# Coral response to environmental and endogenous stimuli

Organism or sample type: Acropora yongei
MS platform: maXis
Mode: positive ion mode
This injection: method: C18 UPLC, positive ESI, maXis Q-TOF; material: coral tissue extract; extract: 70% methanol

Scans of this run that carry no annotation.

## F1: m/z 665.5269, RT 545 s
- 130.006   169
- 148.014   1000
- 149.017   223
- 158.971   186
- 200.953   314
- 226.954   182
- 243.946   226
- 254.902   155
- 256.114   155
- 266.137   162
- 274.887   196
- 293.143   203
- 319.188   186
- 363.254   176
- 454.853   172
- 518.515   193
- 540.479   642
- 541.475   196
- 558.481   176
- 559.478   176
- 585.854   155
- 662.472   155

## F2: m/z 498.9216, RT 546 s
- 158.964   468
- 226.952   1000
- 228.954   112
- 239.093   105
- 252.885   137
- 262.269   117
- 277.914   120
- 294.935   107
- 311.189   98
- 338.779   115
- 351.187   139
- 356.075   100
- 362.935   200
- 362.973   146
- 367.160   95
- 369.336   110
- 441.251   95
- 464.247   102
- 473.135   117
- 486.325   115
- 496.348   95
- 497.399   129

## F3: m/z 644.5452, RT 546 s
- 107.967   100
- 119.086   99
- 126.027   92
- 161.141   82
- 226.951   90
- 227.963   87
- 239.977   92
- 262.252   178
- 280.258   220
- 281.263   192
- 289.136   87
- 328.157   89
- 371.869   97
- 388.264   100
- 500.484   441
- 501.484   291
- 518.489   1000
- 519.027   102
- 519.495   234
- 520.495   173
- 637.761   86
- 642.592   86

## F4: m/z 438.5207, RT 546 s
- 123.075   652
- 127.113   939
- 184.883   576
- 184.991   970
- 186.225   652
- 197.079   743
- 201.162   652
- 238.106   652
- 242.298   909
- 243.943   576
- 289.150   682
- 297.147   530
- 301.169   788
- 336.143   849
- 355.178   409
- 363.200   1000
- 365.221   970
- 422.193   637

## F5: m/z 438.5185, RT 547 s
- 107.967   662
- 150.126   633
- 158.106   956
- 181.084   618
- 186.219   809
- 222.907   823
- 242.285   647
- 254.069   1000
- 270.322   838
- 295.173   397
- 311.139   750
- 327.122   662
- 333.170   647
- 353.151   529
- 381.229   265
- 399.162   618
- 436.223   471

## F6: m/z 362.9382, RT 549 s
- 90.979   289
- 107.969   299
- 140.951   165
- 149.063   335
- 158.928   314
- 158.961   1000
- 162.095   263
- 179.084   314
- 217.098   211
- 221.119   201
- 226.151   263
- 226.954   309
- 227.026   186
- 277.141   247
- 315.861   289
- 324.195   237
- 329.137   253
- 331.253   191
- 347.263   191
- 361.133   170
- 361.227   180
- 361.350   232

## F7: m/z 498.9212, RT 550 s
- 140.062   93
- 148.960   102
- 158.963   595
- 226.949   1000
- 237.176   120
- 238.111   113
- 238.901   95
- 294.942   102
- 296.148   147
- 309.120   134
- 325.906   88
- 355.353   111
- 359.186   102
- 360.330   118
- 361.324   102
- 363.150   111
- 427.203   124
- 459.284   88
- 467.221   113
- 496.483   97
- 497.236   109
- 497.278   91

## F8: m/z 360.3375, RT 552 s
- 89.940   395
- 90.975   1000
- 121.103   471
- 136.128   714
- 137.131   286
- 158.967   437
- 226.951   378
- 230.068   395
- 256.085   286
- 272.883   294
- 297.173   378
- 345.226   378
- 358.019   235
- 358.386   546

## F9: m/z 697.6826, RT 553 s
- 203.063   50
- 226.958   60
- 247.063   42
- 259.933   44
- 288.919   46
- 309.127   41
- 359.387   46
- 360.323   1000
- 360.991   45
- 361.326   295
- 362.328   148
- 364.285   46
- 449.266   40

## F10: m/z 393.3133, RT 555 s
- 90.975   136
- 102.996   111
- 121.024   117
- 123.117   136
- 149.022   1000
- 150.032   329
- 151.027   166
- 158.815   103
- 189.022   152
- 197.076   101
- 213.125   144
- 216.919   128
- 225.879   152
- 226.948   114
- 227.188   160
- 235.137   111
- 246.970   128
- 281.178   215
- 303.142   130
- 335.181   101
- 378.197   120
- 391.277   147

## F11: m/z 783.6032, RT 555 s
- 393.296   1000
- 394.300   221
- 395.301   68
- 413.265   528
- 414.268   92

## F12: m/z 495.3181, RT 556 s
- 158.962   1000
- 228.874   622
- 237.137   354
- 242.843   720
- 265.141   707
- 267.096   415
- 267.128   366
- 269.132   329
- 279.149   707
- 340.752   317
- 347.323   403
- 349.143   500
- 432.250   439
- 432.362   403
- 433.177   488
- 442.321   427
- 492.316   305
- 493.315   463

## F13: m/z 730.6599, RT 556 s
- 158.968   108
- 197.893   88
- 200.950   104
- 226.949   141
- 228.955   100
- 243.942   90
- 294.927   120
- 308.914   94
- 320.865   104
- 337.105   96
- 337.187   92
- 338.182   92
- 386.849   102
- 393.297   1000
- 394.296   255
- 395.311   112
- 404.920   94
- 413.253   92
- 443.892   102
- 444.324   122
- 583.880   112
- 626.890   96

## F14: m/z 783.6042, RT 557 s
- 184.072   61
- 226.951   122
- 239.968   58
- 281.171   64
- 294.958   60
- 301.136   115
- 378.915   81
- 393.189   56
- 393.297   1000
- 394.299   242
- 395.316   127
- 411.260   61
- 411.293   51
- 413.263   609
- 414.266   290
- 420.897   55
- 430.345   60
- 489.344   64
- 489.842   52
- 514.922   51
- 603.826   55
- 781.684   61

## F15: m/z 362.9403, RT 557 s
- 90.975   273
- 158.962   1000
- 163.069   273
- 200.950   345
- 219.931   242
- 221.901   182
- 225.174   285
- 226.949   654
- 232.064   200
- 240.054   303
- 243.132   182
- 249.849   394
- 251.122   218
- 258.857   242
- 289.142   249
- 322.281   382
- 323.139   176
- 328.293   279
- 338.065   273
- 345.131   261
- 361.163   285
- 361.244   206

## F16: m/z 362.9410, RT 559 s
- 90.977   255
- 149.024   197
- 158.963   1000
- 163.075   139
- 208.206   216
- 226.948   587
- 227.951   274
- 229.010   202
- 238.097   303
- 243.095   207
- 251.040   226
- 251.129   188
- 264.863   192
- 274.217   240
- 275.134   192
- 295.116   77
- 305.177   274
- 305.260   120
- 342.084   231
- 361.239   289
- 361.269   159
- 361.326   298

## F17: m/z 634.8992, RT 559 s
- 124.080   136
- 131.086   133
- 158.965   165
- 163.151   130
- 171.121   120
- 226.951   1000
- 227.963   177
- 262.153   123
- 262.927   136
- 267.155   159
- 279.130   117
- 294.937   162
- 333.235   266
- 362.860   120
- 362.921   248
- 364.891   130
- 365.024   136
- 365.130   123
- 431.833   138
- 497.253   120
- 518.375   162
- 633.281   146

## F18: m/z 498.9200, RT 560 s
- 90.977   117
- 158.963   1000
- 176.979   150
- 184.891   186
- 206.001   121
- 217.119   124
- 226.954   303
- 263.214   215
- 265.139   182
- 272.908   107
- 293.212   195
- 338.864   208
- 362.371   107
- 363.304   81
- 364.199   55
- 372.115   179
- 393.297   153
- 415.287   156
- 459.261   130
- 495.599   117
- 497.205   143
- 497.324   107

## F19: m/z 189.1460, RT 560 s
- 106.903   122
- 118.056   142
- 119.092   186
- 130.959   103
- 133.079   117
- 134.097   1000
- 135.102   156
- 146.077   128
- 148.115   106
- 149.119   400
- 157.090   192
- 159.092   117
- 160.096   158
- 171.093   108
- 189.143   128

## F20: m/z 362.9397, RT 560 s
- 110.070   94
- 153.055   120
- 158.963   1000
- 161.062   169
- 184.889   122
- 193.085   133
- 205.145   115
- 226.949   203
- 232.927   115
- 249.140   109
- 289.133   99
- 297.954   120
- 301.219   174
- 305.135   125
- 321.111   73
- 345.339   148
- 357.832   65
- 358.781   128
- 361.155   135
- 361.258   76
- 361.315   174

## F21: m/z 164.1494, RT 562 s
- 93.070   45
- 94.063   64
- 106.064   127
- 108.076   55
- 120.079   235
- 121.096   55
- 123.091   42
- 132.081   50
- 133.078   50
- 134.095   256
- 135.103   1000
- 136.107   159
- 145.080   45
- 146.101   43
- 147.088   89
- 147.110   61
- 148.090   43
- 148.112   97
- 149.119   244
- 150.124   62

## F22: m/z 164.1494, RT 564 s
- 106.064   254
- 116.062   47
- 118.063   80
- 120.079   226
- 121.087   262
- 134.097   942
- 135.103   1000
- 136.109   359
- 136.135   65
- 137.073   47
- 137.115   67
- 144.085   103
- 146.104   157
- 148.112   194
- 149.118   241
- 150.123   127
- 162.128   129

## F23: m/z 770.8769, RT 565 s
- 149.055   174
- 158.967   152
- 186.081   177
- 216.922   142
- 226.950   1000
- 227.951   231
- 270.974   139
- 294.938   427
- 321.100   149
- 362.926   323
- 366.934   155
- 381.152   142
- 393.292   165
- 403.232   177
- 408.155   152
- 411.212   139
- 413.261   146
- 415.079   177
- 430.921   294
- 437.375   174
- 503.101   149
- 660.818   184

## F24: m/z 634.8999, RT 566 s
- 107.965   139
- 135.005   93
- 137.059   93
- 158.962   104
- 226.950   1000
- 253.145   98
- 263.130   89
- 265.103   100
- 267.132   160
- 280.908   108
- 291.116   91
- 327.220   129
- 333.238   116
- 351.072   139
- 357.207   110
- 360.865   100
- 362.928   172
- 385.278   118
- 386.854   93
- 529.334   108
- 543.475   100
- 568.879   108

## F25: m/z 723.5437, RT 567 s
- 200.948   570
- 216.920   550
- 218.923   720
- 226.952   1000
- 228.953   620
- 270.975   510
- 303.237   490
- 336.933   470
- 383.087   420
- 385.274   390
- 393.301   520
- 394.901   460
- 409.158   450
- 429.212   480
- 430.916   470
- 434.265   400
- 440.897   600
- 465.244   410
- 661.557   620
- 685.428   450
- 720.461   430
- 721.480   440

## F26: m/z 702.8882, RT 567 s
- 93.066   177
- 111.075   167
- 131.087   164
- 158.964   211
- 175.157   205
- 185.133   167
- 196.123   170
- 199.144   202
- 200.957   183
- 226.950   1000
- 230.936   199
- 267.058   167
- 341.158   208
- 362.854   151
- 362.928   290
- 379.942   161
- 430.837   151
- 475.395   161
- 479.421   202
- 503.504   183
- 600.357   161
- 699.447   148

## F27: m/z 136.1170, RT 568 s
- 93.068   64
- 103.051   42
- 106.064   166
- 107.070   85
- 108.079   42
- 118.065   82
- 119.071   44
- 120.081   427
- 121.088   1000
- 122.090   110
- 134.096   119

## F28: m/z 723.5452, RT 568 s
- 163.072   720
- 189.055   733
- 207.966   773
- 226.952   693
- 244.981   760
- 270.968   1000
- 286.952   627
- 308.164   773
- 319.947   787
- 336.948   746
- 362.928   840
- 368.325   640
- 397.210   986
- 397.309   880
- 405.828   573
- 411.036   720
- 437.864   627
- 503.862   666
- 540.474   680
- 661.829   666
- 685.431   560
- 685.475   573

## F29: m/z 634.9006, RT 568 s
- 132.987   144
- 158.962   232
- 184.889   169
- 200.103   142
- 216.926   183
- 226.953   1000
- 227.962   120
- 262.105   123
- 279.124   196
- 294.951   174
- 295.931   139
- 363.957   136
- 365.196   144
- 384.775   123
- 385.178   172
- 410.867   120
- 425.247   153
- 449.260   123
- 482.914   131
- 539.484   166
- 611.349   136
- 632.542   131

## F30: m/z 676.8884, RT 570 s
- 121.028   189
- 132.993   133
- 174.937   180
- 200.951   1000
- 205.048   136
- 226.953   139
- 238.890   148
- 307.178   163
- 336.932   530
- 352.908   145
- 374.841   142
- 393.291   305
- 404.808   145
- 408.818   172
- 443.921   198
- 453.825   163
- 470.364   136
- 498.260   177
- 556.880   145
- 566.805   166
- 602.448   154
- 673.519   136

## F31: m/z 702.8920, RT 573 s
- 158.965   227
- 184.078   110
- 216.928   93
- 226.952   1000
- 235.055   102
- 280.892   97
- 337.207   95
- 343.223   117
- 358.860   93
- 362.928   190
- 363.289   95
- 374.318   143
- 378.923   201
- 414.262   104
- 423.885   104
- 431.875   125
- 432.868   127
- 438.864   104
- 458.856   166
- 481.035   123
- 498.915   93
- 601.391   112

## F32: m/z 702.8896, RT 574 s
- 158.963   240
- 176.976   109
- 216.914   94
- 226.950   1000
- 227.012   142
- 227.960   90
- 289.214   88
- 292.224   99
- 294.936   103
- 303.899   133
- 336.932   96
- 348.883   96
- 357.899   131
- 362.919   168
- 385.196   111
- 430.829   96
- 494.864   115
- 498.910   121
- 634.880   103
- 666.849   113
- 699.793   127
- 700.599   90

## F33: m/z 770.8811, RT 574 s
- 158.964   219
- 218.919   210
- 226.951   1000
- 243.024   154
- 293.917   176
- 295.931   169
- 320.858   157
- 362.928   401
- 367.237   169
- 415.267   226
- 421.900   163
- 427.874   207
- 430.833   166
- 430.912   157
- 443.235   163
- 498.916   229
- 502.888   160
- 572.864   188
- 635.477   179
- 701.648   179
- 707.437   160
- 750.821   157

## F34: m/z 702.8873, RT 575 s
- 175.077   130
- 200.945   122
- 226.951   1000
- 227.969   133
- 235.131   125
- 257.115   156
- 294.934   133
- 326.896   139
- 332.250   156
- 334.107   119
- 349.270   133
- 361.277   145
- 362.920   348
- 407.207   161
- 460.392   153
- 487.305   145
- 516.297   127
- 561.404   167
- 606.819   159
- 633.797   147
- 654.836   156
- 700.414   167

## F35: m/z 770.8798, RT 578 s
- 90.974   150
- 158.963   231
- 200.950   192
- 226.953   1000
- 228.959   195
- 252.168   186
- 294.937   355
- 352.910   195
- 362.924   984
- 364.935   189
- 393.316   147
- 414.282   169
- 415.287   143
- 427.868   140
- 428.886   189
- 430.918   260
- 441.298   156
- 447.907   176
- 463.202   147
- 553.927   163
- 566.869   212
- 767.353   153

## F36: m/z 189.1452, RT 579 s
- 117.055   104
- 121.092   86
- 128.965   117
- 134.095   1000
- 135.102   142
- 146.099   41
- 148.113   178
- 149.118   190
- 150.125   97
- 151.153   85
- 159.099   73
- 160.114   97
- 172.112   76
- 174.129   102

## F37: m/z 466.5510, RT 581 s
- 135.042   791
- 179.063   776
- 201.030   642
- 211.024   746
- 242.279   761
- 244.288   761
- 254.060   776
- 261.077   657
- 262.907   761
- 270.971   671
- 279.169   716
- 306.840   970
- 311.182   746
- 312.324   761
- 317.845   642
- 343.248   806
- 347.249   716
- 371.152   612
- 376.767   657
- 393.205   627
- 396.214   1000
- 427.337   642

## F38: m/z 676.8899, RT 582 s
- 90.976   124
- 109.105   179
- 135.007   144
- 200.950   1000
- 226.949   224
- 270.997   134
- 307.224   152
- 320.854   142
- 322.886   137
- 336.929   490
- 342.902   142
- 390.845   134
- 395.906   132
- 404.916   117
- 409.302   124
- 427.255   132
- 486.932   127
- 502.794   137
- 518.810   142
- 558.470   124
- 639.476   124
- 675.376   117

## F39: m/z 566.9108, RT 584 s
- 106.948   101
- 123.053   90
- 158.966   484
- 176.970   74
- 207.142   118
- 226.952   1000
- 227.954   81
- 229.088   83
- 238.905   96
- 249.161   98
- 271.892   77
- 280.898   101
- 294.856   188
- 294.938   101
- 298.913   77
- 348.260   87
- 362.852   90
- 433.373   107
- 435.305   107
- 441.309   87
- 563.466   83
- 564.416   83

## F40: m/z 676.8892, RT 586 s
- 160.081   133
- 200.952   1000
- 226.949   501
- 244.181   139
- 270.973   174
- 271.026   142
- 271.091   192
- 271.970   133
- 280.904   142
- 309.176   136
- 310.003   186
- 336.925   442
- 337.927   195
- 358.874   165
- 383.198   136
- 404.906   251
- 472.905   136
- 476.412   139
- 477.447   186
- 484.066   142
- 499.815   150
- 586.474   136

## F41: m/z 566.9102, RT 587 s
- 107.967   74
- 109.028   88
- 123.045   85
- 158.964   326
- 190.920   82
- 199.132   109
- 210.984   74
- 218.131   92
- 226.951   1000
- 227.954   72
- 241.097   87
- 286.034   82
- 294.936   95
- 297.249   84
- 358.825   80
- 362.954   71
- 381.132   87
- 393.225   93
- 511.406   80
- 564.841   100
- 565.331   125
- 565.385   77

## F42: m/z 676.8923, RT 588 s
- 129.985   172
- 197.969   142
- 200.953   1000
- 218.935   148
- 226.954   468
- 233.934   130
- 268.934   290
- 329.157   133
- 330.892   133
- 336.928   390
- 337.850   163
- 344.862   190
- 362.936   160
- 365.203   133
- 378.911   133
- 404.915   139
- 405.864   172
- 439.882   142
- 444.384   133
- 472.903   157
- 583.459   136
- 624.841   160

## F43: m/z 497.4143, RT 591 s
- 90.974   153
- 107.963   126
- 141.011   156
- 158.963   1000
- 159.966   315
- 189.143   110
- 209.086   156
- 226.950   457
- 294.935   116
- 329.085   153
- 336.805   145
- 344.263   126
- 371.141   108
- 371.259   110
- 392.248   156
- 427.218   110
- 429.290   129
- 430.090   121
- 441.277   134
- 477.393   110
- 479.399   140
- 495.555   132

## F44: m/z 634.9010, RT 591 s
- 158.965   422
- 209.115   106
- 218.914   134
- 226.951   1000
- 252.876   108
- 265.956   129
- 267.100   134
- 294.932   150
- 320.860   150
- 324.892   111
- 337.002   113
- 346.872   117
- 366.907   117
- 368.878   159
- 424.865   113
- 475.377   122
- 533.376   136
- 571.446   106
- 598.378   127
- 598.885   122
- 599.469   134
- 632.446   127

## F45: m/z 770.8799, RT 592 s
- 140.065   125
- 200.948   137
- 226.953   1000
- 228.953   125
- 294.941   196
- 312.170   123
- 347.180   130
- 362.927   701
- 379.922   127
- 381.297   105
- 383.878   123
- 402.243   157
- 430.908   348
- 431.917   147
- 455.295   118
- 463.867   140
- 481.231   113
- 566.826   110
- 598.861   108
- 629.457   159
- 639.392   135
- 640.847   135

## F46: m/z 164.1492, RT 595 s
- 44.998   54
- 73.905   47
- 93.068   59
- 105.048   67
- 105.068   53
- 107.072   136
- 109.082   62
- 118.065   102
- 119.064   43
- 120.078   332
- 121.086   95
- 132.086   53
- 133.945   49
- 134.096   695
- 135.103   1000
- 136.105   244
- 146.097   72
- 147.097   86
- 148.111   240
- 149.118   142
- 150.121   47
- 162.127   53

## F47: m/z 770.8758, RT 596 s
- 135.002   140
- 150.129   116
- 158.964   265
- 175.957   124
- 216.933   153
- 226.951   1000
- 229.986   130
- 239.967   122
- 294.943   278
- 301.142   151
- 353.918   116
- 362.922   370
- 378.320   151
- 430.910   394
- 431.828   265
- 433.935   130
- 459.422   153
- 482.277   161
- 498.881   122
- 637.302   177
- 701.529   130
- 760.765   127

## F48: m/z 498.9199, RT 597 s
- 90.975   142
- 121.015   110
- 137.107   94
- 153.057   198
- 158.963   1000
- 159.971   119
- 161.199   83
- 173.079   106
- 195.089   130
- 226.949   285
- 227.956   115
- 230.931   106
- 231.934   142
- 233.117   101
- 252.872   70
- 293.094   92
- 294.942   76
- 344.849   94
- 365.119   72
- 399.261   72
- 422.863   108
- 497.328   139

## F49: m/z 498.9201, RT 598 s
- 54.960   150
- 139.042   137
- 158.963   1000
- 171.085   118
- 184.888   216
- 205.085   126
- 219.023   150
- 226.953   684
- 227.957   118
- 233.151   134
- 275.111   155
- 294.870   113
- 294.945   121
- 303.170   103
- 305.170   140
- 312.943   113
- 346.219   92
- 371.168   134
- 437.272   105
- 439.234   89
- 439.848   142
- 455.294   147

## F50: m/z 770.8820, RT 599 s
- 158.963   170
- 200.951   129
- 226.950   1000
- 227.960   199
- 229.954   120
- 294.939   310
- 311.930   100
- 359.882   135
- 362.927   384
- 367.164   105
- 392.251   96
- 430.907   310
- 431.920   118
- 445.288   122
- 498.903   138
- 499.550   103
- 506.813   98
- 517.193   120
- 570.908   142
- 639.813   155
- 647.103   103
- 768.516   100

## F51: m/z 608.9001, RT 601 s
- 134.999   153
- 158.966   210
- 159.963   151
- 195.145   136
- 200.952   1000
- 219.087   156
- 248.128   119
- 269.945   116
- 270.969   121
- 279.085   131
- 283.096   131
- 283.256   146
- 294.933   232
- 313.178   126
- 320.861   126
- 335.853   136
- 336.934   138
- 340.905   136
- 362.922   143
- 375.904   138
- 437.220   141
- 605.905   121

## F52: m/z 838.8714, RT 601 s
- 158.963   225
- 216.917   168
- 226.951   1000
- 274.915   123
- 294.935   228
- 296.943   123
- 326.913   126
- 349.186   137
- 362.924   379
- 368.877   128
- 372.147   116
- 413.207   118
- 430.029   128
- 430.911   486
- 430.983   121
- 443.924   133
- 489.898   128
- 566.832   118
- 598.832   118
- 600.830   149
- 608.872   268
- 708.831   121

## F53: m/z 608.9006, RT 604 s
- 125.055   113
- 132.987   77
- 158.966   215
- 200.952   1000
- 201.957   100
- 244.961   115
- 265.969   92
- 298.924   109
- 336.911   83
- 336.935   83
- 337.855   98
- 362.921   83
- 383.200   81
- 390.842   85
- 448.893   79
- 450.396   79
- 532.485   143
- 539.355   79
- 567.509   79
- 576.352   79
- 605.512   92
- 606.394   81

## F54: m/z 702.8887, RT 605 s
- 121.061   131
- 158.963   304
- 226.953   1000
- 285.029   131
- 291.935   118
- 292.860   188
- 294.938   327
- 303.274   149
- 335.174   141
- 359.207   196
- 362.828   139
- 362.924   458
- 416.882   175
- 418.143   118
- 469.213   126
- 474.934   134
- 480.829   120
- 487.401   147
- 498.905   131
- 557.859   134
- 589.231   134
- 644.504   141

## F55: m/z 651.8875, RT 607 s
- 150.122   141
- 174.954   283
- 200.951   206
- 226.954   1000
- 235.088   151
- 242.933   132
- 243.937   325
- 244.976   135
- 275.180   148
- 294.940   145
- 299.099   167
- 305.197   141
- 311.196   187
- 312.827   138
- 327.933   151
- 355.137   138
- 377.892   199
- 388.209   141
- 402.849   154
- 420.910   161
- 648.481   151
- 649.481   154

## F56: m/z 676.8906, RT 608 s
- 158.967   223
- 200.954   1000
- 201.952   160
- 204.989   114
- 209.081   131
- 218.918   146
- 226.951   313
- 264.935   121
- 265.964   165
- 270.976   138
- 271.920   124
- 294.932   151
- 305.129   124
- 316.181   117
- 334.974   170
- 336.929   410
- 338.850   194
- 341.140   124
- 447.891   153
- 472.892   126
- 475.009   131
- 645.876   151

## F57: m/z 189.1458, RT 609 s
- 106.901   195
- 117.068   109
- 122.968   111
- 134.097   488
- 135.100   117
- 145.091   94
- 148.108   109
- 149.119   1000
- 149.190   45
- 150.124   137
- 156.087   74
- 159.092   76
- 173.106   111
- 174.115   55
- 189.143   98

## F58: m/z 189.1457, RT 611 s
- 105.925   120
- 116.075   48
- 119.031   69
- 120.078   138
- 128.962   319
- 130.963   146
- 133.088   112
- 134.095   1000
- 135.102   104
- 146.075   136
- 146.092   109
- 148.107   125
- 149.121   944
- 150.122   130
- 150.991   82
- 151.121   154
- 159.092   146
- 160.107   154
- 173.119   130
- 174.127   138
- 176.093   104
- 176.143   112

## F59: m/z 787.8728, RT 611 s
- 107.967   187
- 200.948   159
- 205.068   168
- 226.954   1000
- 228.974   171
- 243.944   212
- 265.966   187
- 276.122   156
- 294.940   181
- 295.944   209
- 349.289   249
- 363.869   159
- 378.914   430
- 379.905   174
- 394.897   181
- 396.199   178
- 437.210   178
- 443.269   162
- 459.893   187
- 498.923   159
- 503.414   162
- 753.091   193

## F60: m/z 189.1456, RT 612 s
- 91.052   143
- 102.956   138
- 106.061   107
- 119.075   107
- 121.086   119
- 132.072   153
- 133.072   74
- 134.095   1000
- 134.178   53
- 135.101   353
- 136.826   55
- 146.094   110
- 148.112   148
- 149.119   499
- 160.092   167
- 160.112   234
- 172.112   165
- 173.109   98
- 174.119   234
- 176.185   55
- 187.128   53

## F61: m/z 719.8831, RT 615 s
- 133.994   164
- 137.127   137
- 158.962   291
- 226.952   1000
- 228.957   126
- 243.942   351
- 294.948   124
- 309.977   191
- 310.921   144
- 315.029   128
- 315.951   131
- 359.216   122
- 362.932   126
- 364.299   126
- 378.903   180
- 379.922   146
- 393.288   131
- 428.240   131
- 464.858   133
- 493.295   158
- 502.898   128
- 587.390   126

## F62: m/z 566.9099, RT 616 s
- 90.978   93
- 106.952   99
- 122.076   109
- 131.110   115
- 158.966   724
- 202.093   115
- 216.926   148
- 226.952   1000
- 228.953   103
- 252.874   99
- 264.000   93
- 294.942   115
- 295.151   101
- 298.914   105
- 366.925   113
- 377.944   95
- 397.219   101
- 413.207   101
- 441.303   115
- 497.153   138
- 540.767   97
- 564.627   99

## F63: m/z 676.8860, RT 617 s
- 123.140   217
- 132.983   181
- 135.054   159
- 200.953   1000
- 226.955   155
- 265.975   240
- 268.938   146
- 268.962   181
- 269.007   165
- 275.915   152
- 280.906   217
- 336.928   304
- 338.959   188
- 375.892   168
- 395.907   149
- 471.352   155
- 487.307   184
- 502.907   178
- 536.798   188
- 553.367   188
- 626.830   168
- 674.541   159
